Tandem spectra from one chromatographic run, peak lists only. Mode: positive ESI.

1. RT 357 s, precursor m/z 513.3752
513.3759 [100%]  511.3263 [14%]  184.0718 [12%]  209.1334 [8%]  236.1444 [7%]  332.9700 [6%]  343.1972 [6%]  252.1456 [6%]  407.2936 [6%]  359.0385 [5%]  343.1560 [5%]  402.1150 [5%]  171.0762 [5%]  314.2138 [5%]  183.0817 [5%]  506.1184 [5%]  203.1387 [4%]  225.1696 [4%]  440.2338 [4%]  341.2499 [4%]  289.2020 [4%]  307.2068 [4%]  337.0747 [4%]  511.2792 [4%]  422.0168 [4%]  193.1379 [4%]  479.1731 [4%]  310.1273 [4%]  355.1820 [4%]  283.2514 [4%]  439.2381 [4%]  511.4270 [4%]  173.1292 [4%]  320.2037 [4%]  407.1211 [4%]  435.2513 [4%]

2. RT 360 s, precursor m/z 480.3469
480.3470 [100%]  448.3227 [18%]  392.2890 [4%]  393.3123 [3%]  199.1468 [2%]  271.2447 [2%]  353.0664 [2%]  360.7003 [2%]  449.3196 [2%]  430.3139 [2%]  239.1449 [2%]  209.1268 [2%]  275.2022 [2%]  281.1523 [2%]  348.2069 [2%]  462.3686 [2%]  227.1478 [2%]  167.0685 [2%]  435.3143 [2%]  429.2744 [2%]  462.3327 [2%]  295.2367 [2%]  287.1623 [2%]  478.2436 [2%]  289.2527 [2%]  183.1120 [2%]  211.1429 [2%]  319.1858 [2%]  202.1657 [1%]  241.1507 [1%]  301.1880 [1%]  383.2137 [1%]  177.1643 [1%]  282.2363 [1%]  379.2881 [1%]  299.2081 [1%]

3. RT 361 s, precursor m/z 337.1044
337.0998 [100%]  238.1165 [20%]  211.1514 [19%]  204.1018 [17%]  231.0970 [17%]  256.2582 [15%]  306.1274 [14%]  253.1988 [14%]  230.9525 [14%]  275.1615 [14%]  289.1404 [13%]  317.1797 [13%]  246.1533 [12%]  254.1937 [12%]  232.1760 [12%]  302.2727 [12%]  321.1617 [12%]  246.2270 [12%]  315.1784 [11%]  256.0796 [10%]  275.0702 [10%]  229.1564 [10%]  314.1757 [9%]  239.1726 [9%]  271.2017 [7%]  249.1329 [6%]  233.7395 [5%]

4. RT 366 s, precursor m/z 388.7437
184.0728 [100%]  281.1492 [14%]  212.1282 [8%]  331.1809 [7%]  229.0816 [6%]  185.0742 [6%]  173.0973 [6%]  239.0612 [6%]  312.0291 [6%]  252.2448 [6%]  291.1617 [5%]  203.1061 [5%]  289.1754 [5%]  191.1000 [4%]  173.1340 [4%]  219.1334 [4%]  270.2191 [4%]

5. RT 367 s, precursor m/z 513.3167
513.3206 [100%]  511.3365 [92%]  510.3658 [35%]  452.2943 [33%]  242.1068 [28%]  209.1152 [24%]  442.3391 [23%]  195.1010 [23%]  511.2695 [22%]  184.0787 [21%]  428.2260 [21%]  227.1092 [21%]  291.1831 [21%]  191.0739 [20%]  200.1453 [20%]  351.2683 [20%]  475.3058 [20%]  433.9417 [20%]  311.6776 [19%]  369.1614 [19%]  297.0546 [18%]  345.2466 [18%]  409.2198 [18%]  317.1339 [17%]  269.0815 [17%]  283.2023 [17%]  381.1875 [17%]  284.1220 [16%]  383.3798 [16%]  451.3289 [16%]  395.2421 [16%]  219.0956 [15%]  325.0760 [15%]  461.2515 [15%]  416.1699 [15%]  293.1035 [15%]

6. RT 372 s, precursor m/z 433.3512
347.2914 [100%]  365.3014 [37%]  263.2000 [17%]  348.2994 [15%]  207.1783 [15%]  311.2683 [14%]  183.1763 [14%]  319.2920 [13%]  257.1868 [13%]  221.1912 [12%]  209.1525 [12%]  189.1630 [12%]  231.1523 [12%]  329.2793 [12%]  205.1921 [11%]  305.2488 [11%]  279.0870 [11%]  205.0784 [11%]  203.1798 [10%]  184.0734 [10%]  278.0923 [10%]  330.2860 [10%]  211.2129 [9%]  191.1782 [9%]  299.2132 [9%]  259.1734 [9%]  206.1645 [9%]  419.1701 [9%]  195.1789 [9%]  219.2099 [9%]  377.9423 [9%]  204.0764 [8%]  293.2505 [8%]  294.1535 [8%]  348.2520 [8%]  379.2151 [8%]

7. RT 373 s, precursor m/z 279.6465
240.0997 [100%]  184.0742 [65%]  181.0257 [41%]  241.1012 [33%]  192.9578 [25%]  244.0244 [19%]  228.9722 [16%]  210.9676 [16%]  243.1375 [14%]  221.0800 [13%]  220.1051 [11%]  224.1083 [11%]  239.1124 [11%]  261.2234 [11%]  232.2022 [10%]  208.0098 [10%]  235.1087 [9%]  231.1308 [9%]  258.0353 [9%]  254.9923 [8%]  181.0596 [8%]  214.9969 [8%]

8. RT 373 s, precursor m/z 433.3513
347.2910 [100%]  365.3038 [44%]  291.0928 [40%]  203.1779 [39%]  348.3013 [35%]  384.6831 [34%]  366.3005 [33%]  259.0923 [33%]  191.1429 [32%]  173.0195 [31%]  198.0768 [30%]  249.1795 [30%]  379.2109 [27%]  397.2336 [27%]  207.1198 [26%]  216.0634 [25%]  319.3105 [25%]  197.1500 [24%]  287.1626 [24%]  185.1299 [24%]  283.0251 [24%]  201.1689 [23%]  175.1453 [23%]  243.9343 [23%]  273.1817 [23%]  213.1521 [22%]  237.0203 [22%]  305.1484 [22%]  186.0512 [21%]  240.0954 [21%]  361.2070 [21%]  398.1639 [21%]  211.1983 [21%]  235.1469 [21%]  297.2561 [21%]  195.1780 [20%]

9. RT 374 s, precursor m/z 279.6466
240.1016 [100%]  184.0722 [70%]  241.1010 [32%]  228.9747 [27%]  185.0794 [21%]  192.9549 [20%]  181.0262 [19%]  162.9448 [17%]  236.1550 [17%]  277.2212 [15%]  239.0929 [15%]  234.1415 [14%]  233.1294 [14%]  250.1121 [14%]  240.0229 [13%]  193.0963 [13%]  275.0672 [13%]  270.1404 [12%]  232.1815 [11%]  264.0573 [11%]  270.0919 [11%]  224.2378 [11%]  267.0453 [11%]  251.1793 [10%]  236.9760 [10%]  221.0487 [10%]  246.1440 [9%]  255.0543 [9%]  257.1061 [9%]  217.0880 [8%]  254.9980 [8%]

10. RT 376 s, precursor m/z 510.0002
184.0726 [100%]  508.3308 [21%]  185.0753 [20%]  273.1791 [12%]  413.3073 [11%]  463.2470 [10%]  481.2904 [10%]  184.0994 [10%]  314.1847 [9%]  432.4857 [9%]  473.1976 [9%]  368.9845 [8%]  289.1633 [8%]  193.0540 [8%]  227.1415 [8%]  478.2518 [8%]  458.3390 [8%]  327.0383 [7%]  477.2283 [7%]  296.2119 [7%]  424.4868 [7%]  437.2702 [7%]  200.1127 [7%]  479.3058 [7%]  507.3070 [7%]  367.1513 [7%]  179.1098 [6%]  287.1314 [6%]  460.4966 [6%]  183.1168 [6%]  264.1496 [6%]  451.1334 [6%]  391.3637 [6%]  492.4095 [6%]  373.2758 [6%]  345.1612 [6%]

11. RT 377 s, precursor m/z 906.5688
184.0730 [100%]  906.5663 [60%]  185.0728 [11%]  736.4426 [8%]  338.2774 [7%]  737.4414 [7%]  337.2746 [7%]  606.2556 [6%]  244.1250 [6%]  590.3115 [6%]  904.5716 [6%]  478.2837 [6%]  643.8407 [5%]  839.5076 [5%]  903.5447 [5%]  520.3328 [5%]  658.3676 [5%]  437.1198 [5%]  413.2635 [5%]  687.2961 [5%]  387.2630 [5%]  184.1142 [5%]  306.2733 [5%]  407.2310 [5%]  576.2123 [5%]  425.1713 [4%]  655.0667 [4%]  764.4039 [4%]  532.3434 [4%]  636.3674 [4%]  328.1643 [4%]  352.1232 [4%]  455.1835 [4%]  491.2659 [4%]  706.2230 [4%]  828.5247 [4%]

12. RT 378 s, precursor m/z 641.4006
641.4061 [100%]  639.4166 [42%]  325.2157 [27%]  638.3895 [23%]  291.0808 [22%]  315.2000 [21%]  255.0885 [19%]  483.2590 [19%]  230.1310 [18%]  569.2281 [18%]  275.2090 [18%]  277.2257 [18%]  427.3243 [18%]  579.2199 [17%]  638.4169 [17%]  551.1075 [17%]  279.2520 [17%]  225.0163 [16%]  449.1525 [16%]  549.3811 [16%]  299.2071 [16%]  253.1390 [15%]  349.2118 [15%]  397.6822 [14%]  273.0969 [14%]  527.3131 [14%]  570.2324 [14%]  389.1346 [14%]  567.3488 [14%]  244.1349 [13%]  393.2358 [13%]  426.3285 [13%]  624.4668 [13%]  565.2733 [13%]  577.2618 [13%]  189.1301 [13%]

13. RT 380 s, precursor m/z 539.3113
483.2500 [100%]  539.3098 [22%]  537.3348 [17%]  337.2704 [14%]  502.3325 [13%]  521.2289 [12%]  509.3313 [10%]  523.2833 [7%]  191.1882 [7%]  357.0304 [7%]  445.3305 [7%]  251.1752 [7%]  272.1965 [7%]  484.2736 [7%]  400.2464 [7%]  480.7605 [7%]  475.3106 [7%]  507.5015 [6%]  334.2487 [6%]  443.2350 [6%]  217.0864 [6%]  359.4330 [6%]  473.3813 [6%]  235.1355 [6%]  203.1028 [6%]  223.1856 [6%]  283.1645 [6%]  290.1034 [6%]  474.2034 [6%]  365.2775 [6%]  472.3735 [5%]  435.2776 [5%]  439.3113 [5%]  219.1686 [5%]  506.2304 [5%]  186.1017 [5%]

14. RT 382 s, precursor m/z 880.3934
880.3923 [100%]  184.0717 [35%]  820.3721 [25%]  821.3810 [11%]  595.2504 [9%]  822.3671 [8%]  878.6019 [8%]  760.3428 [8%]  648.7142 [7%]  439.2643 [7%]  379.2476 [7%]  605.7960 [6%]  630.2935 [6%]  318.2300 [6%]  181.0951 [5%]  229.1429 [5%]  256.1683 [5%]  878.5418 [5%]  384.2535 [5%]  499.3358 [5%]  453.6796 [5%]  552.2328 [5%]  624.3483 [5%]  419.3085 [5%]  646.1748 [5%]  765.3414 [5%]  846.5659 [5%]  860.5650 [5%]  439.0656 [5%]  625.2580 [5%]  479.3288 [5%]  574.2108 [5%]  449.2115 [4%]  722.3506 [4%]  843.4465 [4%]  219.1001 [4%]

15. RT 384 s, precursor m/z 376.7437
184.0722 [100%]  282.2843 [24%]  368.3556 [23%]  281.1478 [21%]  185.1165 [16%]  299.1585 [16%]  286.1195 [15%]  317.2037 [15%]  375.2009 [13%]  185.0776 [13%]  265.2496 [12%]  191.1386 [12%]  369.2077 [11%]  205.0544 [11%]  315.2730 [11%]  337.1909 [10%]  203.1263 [10%]  346.1679 [10%]  319.1880 [9%]  306.2272 [9%]  311.1659 [9%]  329.1845 [9%]  340.8481 [9%]  301.2181 [8%]  356.9826 [7%]  239.2351 [6%]

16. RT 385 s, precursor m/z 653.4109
313.2709 [100%]  239.2376 [66%]  651.3958 [56%]  184.0737 [55%]  397.1958 [46%]  473.3619 [38%]  417.3041 [35%]  189.1615 [33%]  451.3217 [33%]  323.2224 [33%]  345.2471 [31%]  538.2796 [29%]  455.3472 [28%]  422.3322 [27%]  222.1273 [27%]  405.2785 [26%]  359.1461 [26%]  259.1588 [26%]  291.2047 [25%]  370.3173 [25%]  277.2236 [25%]  464.2738 [24%]  314.2798 [24%]  340.6723 [24%]  651.3130 [24%]  302.2260 [24%]  324.1147 [24%]  327.1336 [24%]  373.1927 [24%]  450.5218 [24%]  219.2134 [23%]  325.1815 [23%]  359.2637 [23%]  387.3163 [23%]  195.0952 [23%]  289.1023 [23%]

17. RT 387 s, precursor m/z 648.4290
418.3292 [100%]  272.2520 [60%]  436.3422 [48%]  368.3175 [43%]  184.0724 [40%]  337.2719 [35%]  369.3171 [32%]  350.3023 [29%]  533.3362 [27%]  645.3180 [26%]  406.3218 [26%]  419.3347 [26%]  361.2129 [25%]  212.0546 [24%]  392.3233 [23%]  277.0984 [23%]  646.4031 [23%]  195.1474 [23%]  207.1769 [23%]  414.9868 [23%]  486.2659 [23%]  495.3348 [22%]  183.0810 [22%]  581.1586 [22%]  620.3502 [22%]  337.2467 [21%]  274.0630 [21%]  422.2982 [21%]  237.2141 [20%]  519.3455 [20%]  314.1886 [19%]  291.1248 [19%]  318.2339 [19%]  401.2736 [19%]  559.8559 [19%]  583.7584 [19%]

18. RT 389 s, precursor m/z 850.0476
808.0016 [100%]  184.0714 [20%]  809.0007 [16%]  379.2426 [7%]  847.4797 [4%]  495.3485 [4%]

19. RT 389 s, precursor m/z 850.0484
807.9998 [100%]  379.2438 [33%]  184.0742 [16%]  380.2449 [13%]  809.0039 [12%]  828.5386 [5%]  185.0742 [4%]

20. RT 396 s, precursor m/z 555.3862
555.3858 [100%]  495.3657 [67%]  496.3656 [19%]  409.3251 [10%]  497.3731 [4%]

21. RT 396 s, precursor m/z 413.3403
191.1762 [100%]  184.0718 [96%]  187.1417 [48%]  185.0743 [28%]  199.1572 [28%]  395.3262 [27%]  209.1357 [27%]  203.1734 [26%]  335.1880 [26%]  324.7374 [25%]  217.1918 [22%]  181.1180 [20%]  413.3435 [20%]  377.3243 [19%]  265.1865 [19%]  292.1907 [19%]  321.2519 [19%]  215.1783 [18%]  232.0948 [18%]  261.1783 [18%]  395.2893 [17%]  281.1907 [17%]  253.3060 [17%]  367.1731 [17%]  177.1215 [16%]  204.1461 [16%]  201.1678 [16%]  212.1500 [16%]  300.1852 [16%]  353.2115 [15%]  381.2122 [15%]  213.1603 [15%]  315.1917 [15%]  300.2614 [15%]  338.1048 [15%]  192.1470 [14%]

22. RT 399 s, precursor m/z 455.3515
203.1802 [100%]  177.1583 [54%]  189.1621 [51%]  201.1652 [41%]  205.1951 [41%]  187.1497 [38%]  184.0700 [34%]  206.1678 [33%]  243.2088 [32%]  213.1686 [31%]  269.2237 [31%]  409.3530 [28%]  219.1768 [27%]  313.2776 [27%]  190.1706 [26%]  188.1540 [26%]  215.1788 [25%]  229.0853 [25%]  436.3583 [24%]  453.3325 [24%]  173.0967 [23%]  243.0887 [23%]  418.3234 [23%]  241.1581 [22%]  215.1438 [22%]  298.1872 [22%]  287.0683 [22%]  191.1749 [22%]  318.2364 [20%]  283.0962 [20%]  421.3557 [20%]  267.2136 [19%]  337.2769 [19%]  242.0960 [18%]  249.1813 [18%]  291.1742 [18%]

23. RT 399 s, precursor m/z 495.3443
495.3411 [100%]  493.3264 [60%]  184.0711 [39%]  437.3366 [33%]  235.1675 [33%]  189.1666 [27%]  255.1752 [26%]  311.0359 [25%]  427.3643 [22%]  429.0145 [22%]  203.1789 [21%]  264.9815 [21%]  355.1704 [21%]  415.3341 [20%]  339.2217 [19%]  194.1033 [18%]  248.1695 [18%]  255.1060 [18%]  255.2105 [18%]  258.1103 [18%]  367.2377 [17%]  207.1691 [17%]  211.1089 [17%]  299.2109 [17%]  221.1136 [16%]  342.3273 [16%]  401.9792 [16%]  308.2072 [16%]  348.0641 [16%]  239.1032 [15%]  323.2520 [15%]  378.2235 [15%]  414.9826 [15%]  313.2666 [15%]  329.2516 [15%]  493.3798 [14%]

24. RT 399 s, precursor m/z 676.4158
184.0728 [100%]  337.2716 [44%]  477.3229 [30%]  493.1962 [25%]  673.4062 [24%]  499.3756 [23%]  240.1190 [22%]  615.3594 [20%]  673.4528 [19%]  323.1348 [19%]  294.2259 [17%]  294.1776 [16%]  580.2039 [16%]  260.2137 [16%]  333.0918 [16%]  206.1209 [15%]  528.0437 [15%]  210.0356 [15%]  657.3650 [14%]  338.1139 [14%]  381.6798 [14%]  559.3198 [14%]  474.1708 [14%]  655.3916 [14%]  219.0707 [13%]  338.3068 [13%]  383.1935 [13%]  209.1280 [13%]  419.7184 [13%]  543.3417 [13%]  587.2352 [13%]  623.4294 [13%]  431.3414 [13%]  620.4633 [13%]  540.2932 [13%]  665.3264 [13%]

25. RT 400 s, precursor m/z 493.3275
493.3256 [100%]  233.2299 [13%]  247.1540 [12%]  184.0726 [10%]  330.2638 [9%]  426.3411 [9%]  313.2726 [9%]  238.2004 [9%]  267.1370 [8%]  336.2555 [8%]  251.1796 [8%]  302.1889 [8%]  380.1964 [8%]  357.2898 [8%]  384.1746 [8%]  192.1470 [8%]  287.0885 [7%]  332.2589 [7%]  365.2026 [7%]  304.1625 [7%]  341.1545 [7%]  364.2172 [7%]  407.3398 [7%]  183.1266 [7%]  198.1394 [7%]  187.0744 [7%]  317.1381 [6%]  249.1800 [6%]  235.1796 [6%]  392.2187 [6%]  324.1628 [6%]  433.2941 [6%]  386.2030 [6%]  393.3046 [6%]  491.3294 [6%]  333.1429 [6%]

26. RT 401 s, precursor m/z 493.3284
493.3288 [100%]  313.2650 [21%]  199.1124 [16%]  473.3798 [16%]  229.1623 [14%]  182.0917 [12%]  186.0731 [12%]  184.0737 [11%]  231.1925 [11%]  273.1421 [11%]  473.4148 [11%]  459.3053 [10%]  213.1665 [10%]  431.1712 [10%]  258.1497 [10%]  261.1887 [10%]  337.1935 [10%]  328.1575 [10%]  333.2543 [10%]  351.2615 [10%]  217.1216 [9%]  411.3308 [9%]  190.1278 [9%]  311.2708 [9%]  438.2181 [9%]  183.1093 [9%]  357.0684 [9%]  375.2930 [9%]  216.1405 [8%]  385.2062 [8%]  312.9594 [8%]  235.1299 [8%]  241.1211 [8%]  445.3192 [8%]  232.1496 [8%]  235.1594 [8%]

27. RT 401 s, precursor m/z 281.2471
194.0957 [100%]  212.2446 [93%]  225.9783 [92%]  182.1582 [67%]  224.1266 [63%]  255.0326 [62%]  259.1226 [50%]  211.1324 [27%]

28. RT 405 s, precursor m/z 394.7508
394.7514 [100%]  380.7524 [13%]  381.2519 [7%]  359.2345 [5%]  302.6870 [4%]  310.1752 [4%]  345.2406 [4%]  288.6820 [3%]  298.2098 [3%]  324.2215 [3%]  261.1573 [3%]  297.6928 [2%]  337.2424 [2%]  337.7131 [2%]  382.7438 [2%]  250.1750 [2%]  262.2441 [2%]  274.1949 [2%]  302.1953 [2%]  366.2723 [2%]  379.2299 [2%]  329.2061 [2%]  335.1785 [2%]  244.0964 [2%]  324.3737 [2%]  332.1730 [2%]  252.0466 [2%]  305.1353 [2%]  215.1267 [2%]  368.2159 [2%]  322.2488 [2%]  302.3228 [2%]  303.1867 [2%]  309.1321 [2%]  325.6826 [2%]  333.1938 [2%]

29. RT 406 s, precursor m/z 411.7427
411.7407 [100%]  409.2576 [19%]  409.3023 [12%]  341.1972 [12%]  184.0681 [10%]  311.2378 [10%]  341.6981 [10%]  362.7300 [9%]  395.3319 [8%]  355.7057 [8%]  309.1248 [8%]  218.1603 [8%]  397.7632 [8%]  399.7393 [8%]  239.1790 [8%]  259.9882 [8%]  225.0827 [7%]  325.1316 [7%]  319.1925 [7%]  366.2193 [7%]  331.1751 [7%]  221.1308 [7%]  314.1640 [7%]  199.1525 [7%]  277.1968 [6%]  393.3169 [6%]  372.2137 [6%]  352.1922 [6%]  239.1325 [6%]  250.1574 [6%]  393.2805 [6%]  175.1386 [5%]  293.2172 [5%]  324.2088 [5%]  189.1621 [5%]  390.7272 [5%]

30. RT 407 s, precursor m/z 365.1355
365.1407 [100%]  319.1979 [24%]  320.2874 [16%]  330.3122 [15%]  233.1267 [15%]  264.2443 [15%]  283.1627 [14%]  349.3263 [14%]  181.1024 [14%]  334.2170 [13%]  249.1827 [13%]  224.0884 [12%]  363.3387 [12%]  191.1902 [11%]  351.1790 [11%]  208.0365 [10%]  213.0475 [10%]  184.0717 [10%]  339.1455 [10%]  335.2266 [10%]  363.1961 [10%]  336.8167 [9%]  341.2031 [9%]  203.1020 [9%]  297.0633 [9%]  274.1786 [9%]  343.1875 [8%]  210.1800 [7%]  296.1936 [7%]  333.0295 [4%]

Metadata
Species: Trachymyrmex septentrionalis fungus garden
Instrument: maXis
Sample: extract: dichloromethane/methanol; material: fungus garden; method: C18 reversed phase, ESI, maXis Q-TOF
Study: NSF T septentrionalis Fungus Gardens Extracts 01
